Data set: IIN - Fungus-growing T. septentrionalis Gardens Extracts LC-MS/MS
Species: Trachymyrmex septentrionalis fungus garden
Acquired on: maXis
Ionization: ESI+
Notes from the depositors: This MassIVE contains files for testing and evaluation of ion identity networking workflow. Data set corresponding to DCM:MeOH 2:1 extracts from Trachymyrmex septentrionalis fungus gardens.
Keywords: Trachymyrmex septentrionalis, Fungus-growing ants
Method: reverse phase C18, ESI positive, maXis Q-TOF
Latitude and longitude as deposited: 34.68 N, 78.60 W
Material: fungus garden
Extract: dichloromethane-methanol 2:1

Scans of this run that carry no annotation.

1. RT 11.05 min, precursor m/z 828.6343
strong (>30%): 828.634 391.292
medium (5-30%): 672.517 759.598 758.583 575.428 701.565 600.084 392.284 209.120 268.157 562.432 758.634 671.507 340.206 349.236 478.345 760.593

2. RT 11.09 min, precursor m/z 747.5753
strong (>30%): 747.575 745.564 635.449
medium (5-30%): 634.434 521.320 633.454 523.337
weak (<5%): 636.450 744.518 505.310 156.964 484.372 496.346 613.173 485.409 236.145 179.184 485.366

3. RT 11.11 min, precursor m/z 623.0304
strong (>30%): 623.031 540.000 558.012
medium (5-30%): 477.997 455.990 476.004 413.985 331.954 393.955 371.970 333.947 353.954 479.006 229.919 272.926 274.930 406.989 541.012

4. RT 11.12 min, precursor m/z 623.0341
strong (>30%): 623.037 540.006 477.988
medium (5-30%): 558.018 393.977 475.993 540.993 456.001 539.919 457.978 371.959 287.943 369.968 290.930 475.949 248.004 353.945 289.116

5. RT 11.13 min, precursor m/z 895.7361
strong (>30%): 895.730 893.710 891.700
medium (5-30%): 672.509 321.231 319.228 758.588 589.578 892.649 892.696 642.508 158.990 307.153 677.345 870.922 318.209 613.476 639.488

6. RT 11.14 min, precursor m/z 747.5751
strong (>30%): 747.573 745.558
medium (5-30%): 635.452 521.311 633.425 636.452 236.146
weak (<5%): 634.439 523.325 601.236 162.112 266.262 745.743 469.308 635.397 265.065 275.077 119.073

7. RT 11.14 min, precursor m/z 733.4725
strong (>30%): 474.379 498.379 236.150
medium (5-30%): 456.372 480.371 475.385 457.370
weak (<5%): 474.326 499.390 599.509 237.149 623.510 731.451 645.505 144.100 496.358

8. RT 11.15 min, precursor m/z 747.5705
strong (>30%): 747.576 745.557 633.444
medium (5-30%): 635.464 521.329 744.544 634.430 523.352 744.806 522.201 521.298 575.497 459.295 451.011 481.259 636.463 257.227 144.105

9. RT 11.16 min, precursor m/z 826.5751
strong (>30%): 758.579 167.053 671.516 760.593
medium (5-30%): 469.002 673.589 822.587 483.257 759.602 447.344 225.041 763.678 415.207 741.427 758.445 755.470 772.537 823.555

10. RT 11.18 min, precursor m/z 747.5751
strong (>30%): 747.574 745.560
medium (5-30%): 633.436 635.452 634.439 636.466 521.324 485.370
weak (<5%): 177.164 462.127 523.312 135.119 745.410 236.152 409.177 678.475 744.571 722.288

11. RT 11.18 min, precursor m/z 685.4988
strong (>30%): 617.510 618.514
medium (5-30%): 586.461 337.104 487.351 184.073 342.225 616.288 617.632 637.961 265.251 115.960 617.456
weak (<5%): 374.144 117.955 683.582 619.516 619.229

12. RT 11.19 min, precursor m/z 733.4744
strong (>30%): 474.378 236.149 498.379
medium (5-30%): 480.372 456.369 475.384 499.379 457.365
weak (<5%): 144.108 134.983 130.089 645.510 470.340 472.377 474.292 451.346 111.085 237.151

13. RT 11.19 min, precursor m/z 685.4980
strong (>30%): 617.511 618.512
medium (5-30%): 298.276 301.212 683.458 431.341 345.236 619.524 683.417 617.589 615.505 644.589 618.439 602.512
weak (<5%): 627.536 619.475 401.230 682.268

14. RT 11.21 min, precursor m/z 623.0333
strong (>30%): 623.035 540.006 477.992 558.016 393.967
medium (5-30%): 331.952 541.014 455.986 476.007 373.958 365.190 333.947 187.967 228.975 311.162 413.980 205.990 330.021

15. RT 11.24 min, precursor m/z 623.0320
strong (>30%): 540.006 623.032 477.987 558.021 455.986
medium (5-30%): 475.991 413.973 287.944 206.970 393.972 351.962 457.987 395.972 309.952 455.946 620.603 331.956 414.990

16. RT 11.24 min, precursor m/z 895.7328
strong (>30%): 895.730 321.244
medium (5-30%): 893.716 671.529 758.596 892.876 891.694 830.711 533.431 893.624 614.523 892.744 318.208 217.087 643.539 759.599 806.075 247.080

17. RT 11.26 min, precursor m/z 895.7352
strong (>30%): 895.734 893.720
medium (5-30%): 892.711 407.014 320.198 759.984 173.152 319.221 599.501 743.515 146.944 210.046 179.149 257.000 591.520 675.044 759.587 644.545

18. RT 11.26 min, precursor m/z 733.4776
strong (>30%): 474.377 236.152 498.379
medium (5-30%): 480.370 475.386 456.363 499.381 134.984 144.103 645.525
weak (<5%): 236.094 472.356 599.513 457.363 646.517 119.086 144.086

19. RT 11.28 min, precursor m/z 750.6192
strong (>30%): 750.615 734.582 748.615 474.376 747.569 748.482
medium (5-30%): 748.573 747.982 496.356 635.452 736.594 391.281 174.961 635.363 511.153 484.347 711.009 395.059

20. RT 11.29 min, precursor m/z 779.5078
strong (>30%): 184.075 695.531
medium (5-30%): 643.544 696.548 644.547 185.072 779.500 695.468 597.491 633.604 311.273 416.292 393.327 591.364 762.607 647.465 775.600 708.538

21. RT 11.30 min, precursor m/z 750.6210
strong (>30%): 750.623
medium (5-30%): 734.595 748.555 748.622 747.578 595.250 474.371 736.588 498.368 735.539 521.246 427.233 485.382 203.019 222.128 726.506 747.436 415.156

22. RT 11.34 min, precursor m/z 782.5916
strong (>30%): 184.074 695.514 696.524 782.596
medium (5-30%): 708.556 698.545 184.033 697.532 779.516 182.960 378.303 343.264 359.261 339.295 739.420 146.979 211.126 664.463

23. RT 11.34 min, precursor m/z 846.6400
strong (>30%): 846.648
medium (5-30%): 420.897 782.596 799.813 642.982 381.163 265.968 719.467 845.061 349.164 844.047 605.466 843.536 766.619 843.589 587.546 734.435 758.588

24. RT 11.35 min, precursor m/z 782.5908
strong (>30%): 695.518 184.076 782.590 696.524
medium (5-30%): 697.538 739.457 708.562 239.091 502.363 617.513 694.514 106.970 763.533 576.518 708.539 575.501 459.186 417.259

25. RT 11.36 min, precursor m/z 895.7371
strong (>30%): 895.738
medium (5-30%): 892.716 614.483 758.590 891.708 645.495 643.451 637.494 759.585 196.100 684.537 893.740 578.549 891.649 893.494 778.931 645.540 759.417

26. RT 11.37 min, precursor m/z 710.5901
strong (>30%): 643.534 710.597
medium (5-30%): 644.530 473.373 475.382 236.155 474.372 134.984 472.373 116.071 645.566 337.209 708.581 277.047 339.291 448.364 249.937 470.402

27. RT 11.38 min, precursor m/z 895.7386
strong (>30%): 895.737 892.706
medium (5-30%): 893.730 758.623 891.702 760.610 317.217 671.524 672.528 319.209 613.495 771.062 882.691 439.028 219.184 579.524 637.474 756.317

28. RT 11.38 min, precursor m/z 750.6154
strong (>30%): 748.568 735.597 734.587 214.082 241.076 617.508 746.580 392.119 494.390 683.009 474.366 736.622 747.486 287.160 746.524 659.278 222.864 236.160

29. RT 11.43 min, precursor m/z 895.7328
strong (>30%): 895.730 893.713 892.709 319.215
medium (5-30%): 758.583 671.522 760.609 635.463 636.472 891.713 559.180 553.111 759.577 318.203 317.222 611.471 445.058 421.165

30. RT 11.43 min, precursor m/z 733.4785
strong (>30%): 474.379 498.378 236.149
medium (5-30%): 475.382 456.368 480.370 237.154 499.373 474.323 144.100 200.126
weak (<5%): 472.350 498.314 622.505 471.346 733.475 113.068 478.341
